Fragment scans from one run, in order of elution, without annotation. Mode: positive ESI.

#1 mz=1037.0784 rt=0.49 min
116.0714 100
233.9836 9
365.1088 11
388.9027 10
404.1023 10
433.9126 9
440.8854 10
495.0424 11
627.2339 13
723.9790 10
768.2051 8
823.0516 10
922.0084 30
923.0300 12

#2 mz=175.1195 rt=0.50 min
89.0382 5
97.0751 7
111.0071 5
116.0732 12
117.0694 4
130.0317 4
133.9514 4
139.0085 8
145.0281 13
149.0586 4
158.0923 10
159.0766 6
172.9546 4
175.1208 100

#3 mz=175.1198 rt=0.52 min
89.0339 10
116.0701 21
129.0212 8
130.0572 8
145.0303 12
175.1211 100

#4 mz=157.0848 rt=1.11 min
98.0649 8
105.0356 29
106.9986 13
131.0312 16
134.9402 14
137.0230 7
143.0064 13
157.0843 100

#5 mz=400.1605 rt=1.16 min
105.0348 10
121.0659 35
130.0991 11
149.0604 13
152.1061 23
163.0752 16
177.0514 10
185.0488 11
201.0308 9
221.0462 10
260.1300 12
319.9923 12
356.1696 19
400.1627 100

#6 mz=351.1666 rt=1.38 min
135.0457 10
145.0291 29
149.0691 21
153.0027 10
175.1183 42
177.0547 44
177.1555 10
190.9622 12
214.9161 10
229.1318 10
309.0004 10
315.0797 10
349.1812 10
351.1705 100

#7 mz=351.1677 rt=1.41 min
117.0746 5
121.0657 5
145.0283 9
146.0347 7
174.9666 5
175.1208 17
177.0559 65
177.1306 6
178.0540 6
271.1042 5
290.1542 5
331.1762 5
349.1845 10
351.1693 100

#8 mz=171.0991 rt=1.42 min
84.9573 6
91.0524 8
105.0312 48
118.9429 7
122.0428 7
129.1076 6
143.0095 8
145.0201 9
148.0200 6
150.0156 6
153.0995 8
156.9957 6
162.0936 8
171.1015 100

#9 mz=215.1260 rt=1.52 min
105.0462 8
109.0280 10
114.0546 6
129.1002 11
174.1043 14
192.9878 6
199.1055 9
215.1253 100

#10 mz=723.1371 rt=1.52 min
134.0359 6
145.0291 14
177.0545 58
178.0584 18
193.0491 9
199.0406 13
233.0265 35
337.0522 34
351.0562 6
406.1543 8
409.0741 100
410.0719 25
668.0970 6
721.2521 6

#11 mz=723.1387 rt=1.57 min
145.0296 16
162.0257 6
177.0521 26
178.0569 8
199.0424 7
215.0277 7
233.0274 35
259.1130 25
307.0263 7
337.0551 32
406.0848 8
406.1616 35
409.0742 100
410.0779 30

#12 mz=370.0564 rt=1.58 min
99.0465 11
105.0327 11
116.9854 11
145.0301 68
146.0418 14
148.0495 17
174.9934 20
177.0554 100
193.0271 16
198.9709 11
248.9997 16
267.0062 20
292.0224 17
306.9859 12

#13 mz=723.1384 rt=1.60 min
156.0879 7
162.0226 9
177.0546 45
199.0358 16
233.0278 22
259.1144 7
261.1031 11
337.0507 38
337.0945 8
406.1620 9
409.0760 100
410.0749 27
531.0507 8
705.2816 8

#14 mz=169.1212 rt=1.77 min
95.0851 8
118.0326 7
129.0575 8
130.0472 6
138.1013 6
139.9824 6
148.0287 6
151.0972 12
152.1086 6
156.0437 9
169.1201 100

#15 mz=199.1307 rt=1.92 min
83.9344 17
92.0572 11
93.0711 11
106.9932 10
153.9616 9
158.9617 11
181.0957 9
181.1233 5
199.1310 100

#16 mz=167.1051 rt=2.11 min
91.0641 7
121.1018 17
123.9659 5
126.9726 5
131.0039 9
131.0764 9
137.0252 9
143.9964 8
151.0999 9
154.0418 11
158.0562 8
158.9909 5
162.0080 9
167.1060 100

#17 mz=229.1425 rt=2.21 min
132.9762 10
148.1227 9
174.0521 11
201.0948 5
229.1415 100

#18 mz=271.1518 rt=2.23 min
152.0642 10
158.9767 6
168.1121 6
184.9019 6
191.0269 6
203.0600 7
213.0979 6
229.0810 10
237.0390 8
239.0755 5
241.0836 8
247.0925 10
251.0880 9
271.1519 100

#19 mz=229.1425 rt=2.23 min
95.0843 8
128.9518 6
146.9765 5
159.9717 7
183.1149 9
184.9291 7
193.0333 5
198.0716 6
204.9685 4
229.1413 100

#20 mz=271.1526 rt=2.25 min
137.0236 3
145.0635 4
149.0586 6
229.0709 5
231.9951 5
237.0258 4
237.0577 2
241.0978 4
247.0955 3
265.0923 3
271.1514 100

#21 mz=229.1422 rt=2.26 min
97.0414 6
105.0184 8
128.9512 7
148.1142 7
149.9822 7
159.9746 7
165.1280 8
181.9625 8
186.9575 9
204.9649 8
229.1426 100

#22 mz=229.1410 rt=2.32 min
108.0901 8
127.0364 12
166.0891 12
185.0360 8
194.9598 6
229.1411 100

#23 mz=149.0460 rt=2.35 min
132.9628 27
133.0155 100
133.0601 22

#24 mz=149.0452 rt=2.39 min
76.0249 6
115.0063 6
133.0136 28
134.0380 5
149.0466 100

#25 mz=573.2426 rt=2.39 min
115.0593 5
119.0515 5
133.0270 5
147.0488 5
160.0743 4
167.0726 4
184.0747 3
207.0658 11
293.0319 4
445.8606 6
522.9427 4
553.1935 4
559.1668 4
573.2422 100

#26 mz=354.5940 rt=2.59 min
77.0382 14
127.0382 100
133.0679 16
153.0122 14
159.0888 18
187.0752 14
231.0496 70
232.0356 15
260.0273 22
303.1006 20
318.0693 14
325.3157 14
334.0770 25
343.0934 15

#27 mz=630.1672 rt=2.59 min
85.0278 20
153.0186 19
177.0522 19
179.0352 8
195.0272 6
303.0871 100
304.0881 17
377.0532 9
449.1437 21
450.1510 11
465.1399 19
476.1137 23
611.2077 7
612.2072 6

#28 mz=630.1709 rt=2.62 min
129.0548 12
147.0660 24
153.0182 13
177.0561 28
195.0301 11
303.0882 100
304.0913 31
377.0545 13
395.0682 14
449.1422 21
465.1329 26
476.1213 42
611.1983 14
630.1635 25

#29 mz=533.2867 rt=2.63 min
121.1041 14
142.0981 14
147.0436 17
175.0690 17
176.0446 13
178.0603 25
207.0692 35
293.0188 14
297.0803 17
298.1810 19
347.2544 13
367.0845 12
367.1318 22
533.2936 100

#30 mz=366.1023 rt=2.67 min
85.0292 19
153.0175 26
177.0537 39
207.0626 19
237.0309 31
301.0661 29
303.0812 69
325.0755 76
326.0809 37
327.0730 18
334.0805 82
334.3226 17
343.0844 100
344.0791 23

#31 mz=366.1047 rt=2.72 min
143.0016 16
153.0182 41
177.0552 60
203.0265 17
219.0193 15
237.0276 17
259.0439 16
301.0720 17
303.0855 78
304.0884 27
325.0794 87
330.0804 16
334.0838 85
343.0852 100

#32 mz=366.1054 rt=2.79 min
153.0165 34
158.9976 24
177.0533 27
207.0655 19
286.0470 42
301.0702 100
302.0867 13
303.0930 43
308.1202 16
324.0750 16
333.0726 42
334.0814 51
336.0744 13
343.0821 51

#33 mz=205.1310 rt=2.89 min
93.0694 53
119.0510 91
147.0552 100
174.9321 58
176.0313 51
178.1244 44
179.0774 56

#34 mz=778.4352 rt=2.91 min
130.0781 5
177.0650 5
204.1388 4
254.1599 4
300.0878 5
306.1897 11
309.2155 5
334.1855 6
366.1515 5
480.2355 7
617.7119 5
761.4111 5
775.1649 5
778.4283 100

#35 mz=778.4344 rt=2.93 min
237.1341 8
242.1300 4
244.1093 3
294.0855 3
334.1825 3
343.0616 4
367.1876 5
492.2733 4
547.3206 4
593.3627 4
733.4321 4
750.4513 6
761.4048 5
778.4344 100

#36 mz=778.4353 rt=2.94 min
192.1174 4
207.0629 2
212.1383 3
237.1335 5
306.1922 5
334.1872 5
351.1982 3
395.2280 3
480.2303 4
492.2725 4
690.3777 4
750.4302 6
761.4039 4
778.4349 100

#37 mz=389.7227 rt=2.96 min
109.1015 7
144.0796 7
195.1118 11
211.1252 8
237.1314 11
241.1028 8
254.1606 10
337.1082 7
340.7115 8
351.2212 8
375.7218 14
376.2215 8
387.1936 7
389.7247 100

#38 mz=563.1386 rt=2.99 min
117.0327 5
145.0268 21
146.0315 5
177.0565 100
178.0566 11
179.0580 4

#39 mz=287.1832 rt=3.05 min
85.1020 2
136.0648 2
140.0677 2
177.0600 10
183.0100 1
193.1377 2
196.0269 2
197.0116 2
201.0664 3
239.0319 2
243.1539 2
262.0601 2
279.0920 2
287.1835 100

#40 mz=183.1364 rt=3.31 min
90.9481 5
113.0978 4
134.0834 3
141.9643 5
145.0148 5
159.9668 11
160.9731 3
161.9656 3
164.0183 4
167.1078 6
172.0459 2
176.0943 3
179.0781 2
183.1373 100

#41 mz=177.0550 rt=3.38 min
117.0457 13
134.0334 10
145.0296 21
146.0298 3
149.0139 6
149.0933 3
150.0643 7
158.9694 4
177.0565 100

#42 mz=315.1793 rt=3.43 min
81.0330 5
83.0193 5
105.0331 15
105.0699 7
117.0633 7
145.0302 11
174.0588 6
197.0240 6
207.0694 5
214.1043 5
292.1375 5
299.1789 6
313.1182 6
315.1804 100

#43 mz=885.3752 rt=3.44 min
146.0615 10
157.0970 20
162.0580 7
177.0490 12
177.1668 6
185.0948 10
243.1137 11
260.1046 7
261.1261 11
279.1166 5
286.1013 7
330.1470 13
562.2218 7
885.3757 100

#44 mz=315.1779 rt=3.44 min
84.9635 13
106.0376 9
117.0349 10
135.0506 10
144.9684 10
147.0286 10
149.0586 8
195.0857 14
255.1579 12
273.1196 12
279.0235 8
289.1300 11
308.1355 8
315.1757 100

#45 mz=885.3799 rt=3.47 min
146.0639 11
157.1019 22
162.0514 13
224.1071 13
261.1235 22
277.0975 8
286.1519 15
330.1514 20
331.1442 11
343.0834 8
782.3342 10
798.3411 14
857.3813 10
885.3858 100

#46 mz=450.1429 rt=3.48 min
93.0702 5
177.0589 6
230.0539 5
273.0606 7
288.0850 100
289.0911 16
314.1497 5
317.0764 9
378.1203 7
428.0312 4
435.1698 4
436.2302 4
446.7667 4
450.1380 56

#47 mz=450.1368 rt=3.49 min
103.0760 6
177.0581 9
195.0883 7
203.0716 20
245.0759 6
273.0661 19
288.0853 100
288.9967 7
289.0945 24
396.1944 6
402.1018 9
407.7889 8
425.6539 7
450.1394 83

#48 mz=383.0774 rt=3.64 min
105.0325 100
106.0358 13
115.0762 7
117.0856 4
130.9810 7
161.0692 10
175.1301 9
235.1851 13
302.1261 15
335.1620 10
337.0225 11
359.1116 13
367.2735 75
368.2787 12

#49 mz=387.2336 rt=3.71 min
98.9177 5
116.0714 5
175.1412 5
177.0509 4
178.0706 8
182.0806 4
243.1331 3
258.9835 7
277.1180 4
368.2737 5
370.2782 8
371.2190 7
385.2098 4
387.2340 100

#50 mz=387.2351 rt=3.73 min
157.0593 4
174.9642 4
175.0331 4
207.0648 5
219.0159 6
252.0582 6
258.0267 8
305.1459 5
321.1175 6
325.0971 6
349.2390 7
358.1487 6
385.2497 6
387.2361 100

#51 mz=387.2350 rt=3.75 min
102.0853 4
106.0370 9
145.0185 6
177.0556 18
201.0526 6
248.0424 4
262.9017 6
320.9926 9
322.0335 9
328.0667 8
356.0952 6
367.2407 4
377.0692 19
387.2350 100

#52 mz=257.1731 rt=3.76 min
149.0034 11
239.1485 13
257.1729 100

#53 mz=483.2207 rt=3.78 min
105.0356 10
139.0683 12
163.1462 8
177.0464 9
215.1731 12
235.1653 9
287.1454 10
301.1364 13
318.0869 10
321.1706 11
334.0842 18
385.3264 14
429.1563 13
483.2185 100

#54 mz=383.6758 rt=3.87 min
216.1223 5
217.0752 4
243.0839 5
274.1480 5
280.0684 4
313.1216 5
314.0476 6
318.1216 5
321.1701 5
327.1342 4
368.6679 6
369.1708 6
374.6736 23
383.6756 100

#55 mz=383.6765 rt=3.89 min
130.0698 7
161.1285 5
172.0471 5
231.0727 7
279.1400 7
293.1408 5
335.1542 6
360.6732 7
368.1388 5
369.1698 8
369.6753 8
374.6686 14
375.1776 7
383.6778 100

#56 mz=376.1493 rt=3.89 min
116.0565 5
130.0649 57
142.0171 6
170.0585 10
200.0098 6
227.0838 6
243.0473 6
256.0628 5
277.0949 5
283.1088 5
293.1523 9
312.1220 6
369.3131 6
376.1480 100

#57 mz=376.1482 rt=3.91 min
130.0660 26
170.0673 5
185.9967 3
191.0381 3
201.0670 3
289.1073 3
307.1074 3
327.1340 3
337.1092 3
341.1062 3
354.6634 3
361.1195 3
362.1487 5
376.1468 100

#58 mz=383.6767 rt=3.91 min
130.0658 23
190.9646 11
238.0966 16
263.0958 16
269.1122 12
273.0175 13
282.9438 10
293.1187 12
340.1648 13
349.9902 10
368.6848 15
374.6762 24
376.6628 11
383.6776 100

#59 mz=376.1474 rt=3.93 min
124.0742 4
130.0648 39
141.0020 5
166.1078 4
170.0572 4
242.0493 4
260.7668 4
280.0976 3
286.9383 3
318.0744 3
328.1192 6
343.1329 5
362.1446 4
376.1474 100

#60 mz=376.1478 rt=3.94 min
85.0277 2
130.0643 10
131.0207 2
152.0132 2
170.0639 3
268.0584 2
275.1122 2
276.1107 2
322.1190 3
341.1131 2
361.1160 2
368.1740 2
374.1627 6
376.1473 100

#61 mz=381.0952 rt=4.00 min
133.0909 4
143.0931 7
145.0361 5
199.1138 5
229.1309 5
267.1320 6
272.1202 4
278.9862 4
319.1645 6
344.0914 5
344.2343 6
348.0617 4
366.0708 18
381.0973 100

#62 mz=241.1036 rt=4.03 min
86.0964 68
135.1099 94
145.0294 90
159.9672 87
165.0623 90
181.0510 100
181.9697 74
187.0039 84
190.9717 71
205.1686 81
211.0945 81
218.0592 74
222.1682 90
238.9367 74

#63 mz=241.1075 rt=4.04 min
117.0492 9
155.0721 9
175.2199 7
184.0359 6
191.0257 10
193.1320 8
198.0045 8
211.0229 9
212.1186 9
215.1243 8
224.9756 7
232.1108 7
233.0751 8
241.1062 100

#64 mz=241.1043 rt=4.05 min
105.0366 7
159.0199 5
188.1181 9
189.1194 6
202.9987 5
203.7936 3
209.1742 8
224.1628 8
235.1711 5
241.1051 100

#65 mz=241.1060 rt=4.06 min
123.1194 8
126.0671 8
175.1446 8
189.1022 7
190.1178 11
193.9728 8
202.9852 8
211.9412 8
218.0134 8
218.0559 10
219.1408 12
223.1770 8
231.2185 6
241.1066 100

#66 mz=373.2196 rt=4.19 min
177.0538 9
196.0384 7
228.0611 16
245.0089 9
313.1990 12
325.1253 16
328.1847 12
333.2220 5
339.2173 5
371.1962 9
371.2244 8
373.2196 100

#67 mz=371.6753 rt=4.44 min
181.0143 6
315.1003 4
327.0544 8
327.6535 18
328.0560 5
343.0819 100
344.0881 7
349.6635 11
350.6665 8
357.0967 7
358.1047 12
359.1093 7
371.6758 47

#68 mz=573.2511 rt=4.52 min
231.0918 6
243.0740 10
278.8672 6
323.1804 6
343.1369 6
369.8914 6
394.1233 7
406.0965 10
423.3401 7
465.1532 6
483.0020 6
505.1519 8
526.5208 7
573.2524 100

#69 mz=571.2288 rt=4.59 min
117.0694 5
159.1166 12
177.1282 5
273.1431 5
305.1676 4
306.1653 5
323.1765 30
338.1262 4
389.1751 5
427.9685 4
440.0614 4
550.0296 5
569.2939 60
571.2296 100

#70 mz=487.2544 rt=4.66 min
105.0235 12
109.1044 13
127.0451 17
137.1384 17
173.0985 9
203.1775 14
213.0461 10
221.1908 55
231.0490 14
239.1984 100
243.1394 10
392.8767 12
418.0670 9
487.2521 73

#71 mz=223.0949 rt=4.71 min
97.9685 7
131.0037 10
156.9859 4
172.9560 12
192.0040 6
203.9915 7
223.0952 100

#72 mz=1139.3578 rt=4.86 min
365.0638 7
380.0859 5
395.1100 100
396.1127 22
767.2300 17
768.2327 8

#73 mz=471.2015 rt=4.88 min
161.0603 80
173.0916 18
197.0986 26
205.0269 15
205.0494 27
213.0897 16
218.1225 15
225.1254 29
255.1407 21
309.1354 15
309.1763 15
425.1996 100
427.2098 24
471.2069 97

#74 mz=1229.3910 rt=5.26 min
395.0747 17
410.1006 7
425.1207 100
426.1256 21
827.2531 19
828.2519 10

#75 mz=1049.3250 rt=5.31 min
263.1467 5
365.0996 100
366.1046 16
383.1100 4
707.2091 14
770.7558 4
884.7990 5

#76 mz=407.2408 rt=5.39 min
184.1284 2
200.0053 2
251.1848 2
293.1262 2
315.1144 2
318.6935 2
348.2300 3
352.0302 2
361.0658 2
363.0553 2
372.7290 3
403.1382 4
405.2547 3
407.2400 100

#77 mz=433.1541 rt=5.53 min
157.1008 6
270.1812 7
289.1386 7
292.8458 9
345.0639 6
350.1508 7
358.1719 7
370.0675 10
376.1126 6
403.1033 43
417.1173 12
431.0604 13
431.2442 16
433.1493 100

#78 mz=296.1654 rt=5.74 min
103.0521 2
105.0695 2
131.0498 25
135.0812 22
136.0820 2
166.1242 17
167.1255 2
224.1048 2
254.9581 2
259.7439 2
276.1968 2
281.0397 2
282.1855 2
296.1666 100

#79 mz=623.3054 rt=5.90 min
168.1386 5
213.0395 4
323.1484 100
324.1478 12
459.1225 4
523.2386 4
620.4342 7
621.4258 31

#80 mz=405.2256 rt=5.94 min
102.0659 3
175.1293 2
206.1244 2
233.1773 2
269.1036 2
314.9247 2
317.0293 3
336.8942 2
342.0335 2
349.3773 4
365.1035 2
375.0765 3
403.1285 2
405.2260 100

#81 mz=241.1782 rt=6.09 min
81.0314 100
133.1038 13
138.9925 7
139.0761 32
142.0602 18
153.0895 36
168.1133 14
183.1405 14
192.1311 8
197.9999 8
203.1180 14
204.0290 10
228.0267 13
241.1774 25

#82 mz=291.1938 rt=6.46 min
92.0585 12
125.1046 21
194.0056 10
196.1284 12
210.1630 8
212.1480 9
241.0383 14
246.9584 8
249.1351 9
273.1870 9
291.1981 100

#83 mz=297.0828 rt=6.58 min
169.0418 17
179.1425 21
225.0492 24
248.9906 15
254.9619 18
264.0778 21
266.0234 23
266.8966 16
267.0050 50
273.0059 20
277.2177 40
281.0557 20
282.0579 17
283.0320 100

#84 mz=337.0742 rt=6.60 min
89.0600 7
125.1016 7
151.0061 9
177.0517 5
195.9962 6
251.1123 5
263.0114 6
264.9841 6
273.1862 7
276.9444 7
300.0851 5
301.0817 5
335.2347 14
337.0703 100

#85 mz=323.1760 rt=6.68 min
161.1349 100
162.1049 10
162.1292 10
163.0505 28
195.1259 12
217.0525 13
267.1130 44
275.2029 11
280.1521 11
308.8547 16
317.7101 14
318.0706 12
321.1555 15
321.2511 12

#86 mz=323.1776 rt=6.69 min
105.0730 12
131.0905 9
144.0781 11
145.0687 9
148.0647 7
161.1074 20
161.1331 100
162.1371 35
220.1927 9
224.0583 10
260.9662 9
267.0554 9
306.9894 11
323.1807 80

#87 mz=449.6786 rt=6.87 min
130.0490 18
210.8255 4
221.1370 4
252.1047 7
273.1061 6
282.1240 6
295.1305 6
354.9612 5
412.2213 6
419.6628 9
441.1541 8
444.1931 8
445.2742 5
449.6733 100

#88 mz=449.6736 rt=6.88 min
76.0383 13
84.0432 18
130.0485 30
131.0488 7
232.1342 7
282.1046 8
283.1794 10
289.1092 9
362.8824 6
383.1473 7
390.0045 7
418.1479 7
441.1790 11
449.6756 100

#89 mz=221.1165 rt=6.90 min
113.0114 13
128.9293 9
131.0022 10
137.0599 13
149.0112 12
149.1317 7
165.0508 11
177.0997 9
180.0723 6
185.0395 6
193.0917 8
207.9551 7
213.1217 11
221.1193 100

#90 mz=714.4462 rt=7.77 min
118.9704 3
119.0796 4
127.0365 5
171.0692 3
215.0878 6
233.1902 4
234.1950 2
259.1221 3
525.0939 3
656.3662 3
710.4834 6
711.5003 3
712.4810 4
714.4462 100

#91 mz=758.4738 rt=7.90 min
177.0982 5
200.0989 4
331.1781 4
396.8117 4
431.2451 5
507.2729 4
523.2760 9
551.3206 5
558.7333 4
686.3488 5
754.4088 5
754.5081 10
755.5238 7
758.4673 100

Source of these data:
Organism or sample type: Citrus sinensis
MS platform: maXis 4G
Sample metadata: material: leaf; extract: ethanol (100%)
Data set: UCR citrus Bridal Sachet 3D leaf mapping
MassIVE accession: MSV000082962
